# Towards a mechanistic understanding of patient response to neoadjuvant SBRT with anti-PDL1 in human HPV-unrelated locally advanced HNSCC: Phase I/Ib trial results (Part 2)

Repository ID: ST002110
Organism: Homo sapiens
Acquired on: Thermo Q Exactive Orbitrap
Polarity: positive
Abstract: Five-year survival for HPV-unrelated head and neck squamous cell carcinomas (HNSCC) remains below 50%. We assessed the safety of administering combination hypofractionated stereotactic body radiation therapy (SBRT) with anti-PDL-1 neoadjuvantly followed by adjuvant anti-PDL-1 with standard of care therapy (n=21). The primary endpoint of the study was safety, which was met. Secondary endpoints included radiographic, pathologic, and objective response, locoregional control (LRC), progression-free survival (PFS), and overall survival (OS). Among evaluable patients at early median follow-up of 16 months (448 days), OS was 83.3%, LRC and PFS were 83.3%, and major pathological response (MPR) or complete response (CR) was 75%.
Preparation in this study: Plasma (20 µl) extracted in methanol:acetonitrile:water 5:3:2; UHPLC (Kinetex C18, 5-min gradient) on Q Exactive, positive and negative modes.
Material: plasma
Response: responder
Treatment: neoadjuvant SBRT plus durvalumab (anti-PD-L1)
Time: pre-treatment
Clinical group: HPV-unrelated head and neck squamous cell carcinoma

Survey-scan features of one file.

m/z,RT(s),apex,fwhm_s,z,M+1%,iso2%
156.102,89,2.2e4,3,-,-,-
234.133,89,2.1e4,5,-,-,-
119.957,89,1.6e4,4,-,-,-
205.045,89,2.2e4,11,-,-,-
79.021,89,3.1e5,55,-,-,-
86.096,89,2.8e5,17,-,-,-
182.029,89,2.7e5,16,-,-,-
210.024,89,1.1e5,16,-,-,-
143.959,89,9.7e4,51,-,-,-
176.013,89,9.2e4,43,-,-,-
148.097,89,7.2e4,17,-,-,-
117.102,89,6.4e4,17,-,-,-
97.514,89,5.7e4,37,-,-,-
127.123,89,4.9e4,12,-,-,-
127.075,89,4.8e4,35,-,-,-
99.014,89,4.7e4,4,-,-,-
151.941,89,4.3e4,23,-,-,-
159.113,89,3.7e4,16,-,-,-
97.040,89,3.5e4,38,-,-,-
146.081,89,3.2e4,19,-,-,-
170.961,89,2.6e4,16,-,-,-
101.079,89,2.5e4,8,-,-,-
181.033,89,2.5e4,15,-,-,-
436.341,89,2.4e4,9,-,-,-
278.196,89,2.3e4,4,-,-,-
126.955,89,2.3e4,3,-,-,-
99.092,89,2.3e4,6,-,-,-
303.921,89,2.2e4,22,-,-,-
171.138,89,2.1e4,11,-,-,-
213.185,89,2.0e4,4,-,-,-
144.957,90,3.1e5,50,-,-,-
162.967,90,2.2e5,46,-,-,-
130.086,90,1.8e5,18,-,-,-
177.952,90,1.4e5,49,-,-,-
209.092,90,1.3e5,6,-,-,-
148.018,90,1.2e5,46,-,-,-
171.034,90,1.2e5,44,-,-,-
174.953,90,8.5e4,28,-,-,-
162.149,90,6.6e4,13,-,-,-
142.123,90,4.9e4,15,-,-,-
92.071,90,4.1e4,8,-,-,-
136.062,90,3.6e4,32,-,-,-
130.123,90,2.5e4,16,-,-,-
191.956,90,2.5e4,19,-,-,-
193.989,90,2.4e4,18,-,-,-
122.096,90,2.3e4,4,-,-,-
91.054,90,2.2e4,9,-,-,-
195.138,90,2.1e4,6,-,-,-
250.075,90,2.9e4,15,-,-,-
116.966,90,2.3e4,19,-,-,-
184.026,90,2.3e4,7,-,-,-
147.113,90,2.1e4,3,-,-,-
132.035,90,1.8e4,3,-,-,-
194.975,91,6.3e4,15,-,-,-
192.065,91,3.5e4,9,-,-,-
110.009,91,2.2e4,5,-,-,-
158.972,91,1.9e4,3,-,-,-
104.107,91,2.6e5,16,-,-,-
144.138,91,7.4e4,16,-,-,-
145.134,91,6.8e4,14,-,-,-
112.520,91,5.6e4,5,-,-,-
118.065,91,3.7e4,19,-,-,-
271.074,91,3.4e4,7,-,-,-
291.951,91,2.9e4,38,-,-,-
176.128,91,2.7e4,10,-,-,-
149.988,91,2.2e4,5,-,-,-
111.968,91,4.4e4,34,-,-,-
141.102,91,4.0e4,19,-,-,-
251.074,91,3.4e4,11,-,-,-
144.081,91,3.3e4,10,-,-,-
152.036,91,2.5e4,9,-,-,-
201.976,91,2.4e4,8,-,-,-
174.112,91,2.2e4,17,-,-,-
116.082,91,1.7e4,2,-,-,-
131.049,92,2.7e4,11,-,-,-
103.054,92,5.0e4,12,-,-,-
94.545,92,2.8e4,7,-,-,-
138.480,92,2.2e4,3,-,-,-
139.963,92,2.1e4,16,-,-,-
91.027,92,2.0e4,3,-,-,-
137.079,92,1.9e4,3,-,-,-
173.030,92,1.7e4,3,-,-,-
224.076,92,2.8e5,15,-,-,-
252.071,92,2.6e5,17,1,11,-
222.080,93,4.1e4,12,-,-,-
179.093,93,2.6e4,9,-,-,-
187.984,93,1.8e4,4,-,-,-
225.080,94,2.2e4,5,-,-,-
112.520,94,6.2e4,3,-,-,-
271.226,94,1.7e4,4,-,-,-
135.080,94,1.7e4,3,-,-,-
266.086,94,1.9e4,6,-,-,-
229.055,95,4.0e4,15,-,-,-
223.079,95,3.1e4,15,-,-,-
226.073,95,2.3e4,11,-,-,-
83.037,95,1.7e4,3,-,-,-
110.009,95,1.7e4,3,-,-,-
199.999,95,1.5e4,4,-,-,-
160.097,95,1.9e4,6,-,-,-
86.084,96,1.9e4,6,-,-,-
156.102,96,1.7e4,4,-,-,-
77.999,96,2.4e4,5,-,-,-
170.961,96,2.0e4,8,-,-,-
331.053,96,2.0e4,8,-,-,-
111.044,96,2.0e4,5,-,-,-
165.091,96,2.0e4,5,-,-,-
142.984,96,1.8e4,3,-,-,-
115.039,97,2.0e4,6,-,-,-
114.965,97,1.8e4,4,-,-,-
139.075,97,7.3e4,61,-,-,-
171.993,97,3.1e5,34,-,-,-
189.959,97,7.9e4,29,-,-,-
156.981,97,2.7e4,12,-,-,-
133.101,97,2.6e4,37,-,-,-
195.138,97,2.1e4,5,-,-,-
403.967,97,2.1e4,5,-,-,-
157.097,97,2.0e4,4,-,-,-
234.170,97,2.0e4,6,-,-,-
334.911,97,1.7e4,3,-,-,-
112.520,98,4.9e4,4,-,-,-
235.169,98,2.2e4,5,-,-,-
193.989,98,1.9e4,4,-,-,-
211.131,98,1.7e4,5,-,-,-
255.232,98,5.1e4,55,-,-,-
185.153,98,2.5e4,13,-,-,-
88.023,99,2.5e4,7,-,-,-
241.216,99,1.9e4,3,-,-,-
166.004,99,1.9e4,2,-,-,-
203.048,99,1.9e4,5,-,-,-
183.138,99,1.5e4,2,-,-,-
102.535,100,2.2e4,3,-,-,-
223.096,100,1.8e4,2,-,-,-
224.128,100,7.1e4,13,-,-,-
129.054,100,2.5e4,6,-,-,-
236.938,100,2.0e4,9,-,-,-
101.012,100,1.9e4,3,-,-,-
252.943,100,1.6e4,3,-,-,-
145.954,100,4.2e4,50,-,-,-
109.101,100,3.5e4,51,-,-,-
250.147,100,2.6e4,7,-,-,-
111.044,100,2.4e4,3,-,-,-
129.018,100,2.3e4,5,-,-,-
638.099,100,2.0e4,5,-,-,-
111.080,100,1.9e4,4,-,-,-
434.991,100,1.9e4,3,-,-,-
173.117,100,1.7e4,4,-,-,-
187.096,101,1.6e5,35,-,-,-
242.982,101,1.5e5,52,-,-,-
99.044,101,1.0e5,55,-,-,-
176.972,101,8.8e4,30,-,-,-
227.982,101,8.4e4,29,-,-,-
156.966,101,3.8e4,12,-,-,-
139.050,101,3.1e4,5,-,-,-
127.039,101,3.0e4,47,-,-,-
199.169,101,2.7e4,32,-,-,-
193.034,101,2.7e4,11,-,-,-
126.055,101,2.7e4,11,-,-,-
201.976,101,2.2e4,3,-,-,-
147.029,101,2.2e4,3,-,-,-
197.153,101,1.8e4,3,-,-,-
186.956,101,2.1e5,29,-,-,-
125.071,101,8.9e4,6,-,-,-
204.967,101,2.4e4,5,-,-,-
205.107,101,2.2e4,2,-,-,-
127.112,101,1.8e4,5,-,-,-
129.102,102,8.0e4,2,-,-,-
222.112,102,3.0e4,7,-,-,-
122.096,102,3.5e5,1,-,-,-
100.510,102,3.2e5,54,-,-,-
151.097,102,1.3e5,8,-,-,-
247.166,102,1.1e5,1,-,-,-
208.133,102,7.9e4,1,-,-,-
166.097,102,5.3e4,2,-,-,-
127.967,102,3.8e4,10,-,-,-
163.075,102,3.3e4,33,-,-,-
126.955,102,1.9e4,5,-,-,-
828.257,103,2.9e5,1,-,-,-
710.365,103,1.9e5,1,-,-,-
111.984,103,1.7e5,29,-,-,-
182.081,103,1.1e5,2,-,-,-
213.098,103,1.0e5,1,-,-,-
142.991,103,8.3e4,59,-,-,-
219.019,103,3.2e4,3,-,-,-
201.972,103,2.5e4,8,-,-,-
709.791,103,3.3e5,1,-,-,-
195.123,103,3.1e5,2,-,-,-
710.221,103,2.5e5,1,-,-,-
192.138,103,1.5e5,1,-,-,-
621.319,103,1.5e5,1,-,-,-
322.143,103,1.1e5,2,-,-,-
442.207,103,7.9e4,2,-,-,-
356.009,103,6.8e4,16,-,-,-
277.085,103,6.3e4,1,-,-,-
120.081,103,5.7e4,3,-,-,-
189.980,103,2.4e5,2,-,-,-
249.054,103,2.2e5,2,-,-,-
197.067,103,1.4e5,1,-,-,-
254.009,103,1.2e5,2,-,-,-
147.977,103,9.7e4,2,-,-,-
182.962,103,6.8e4,9,-,-,-
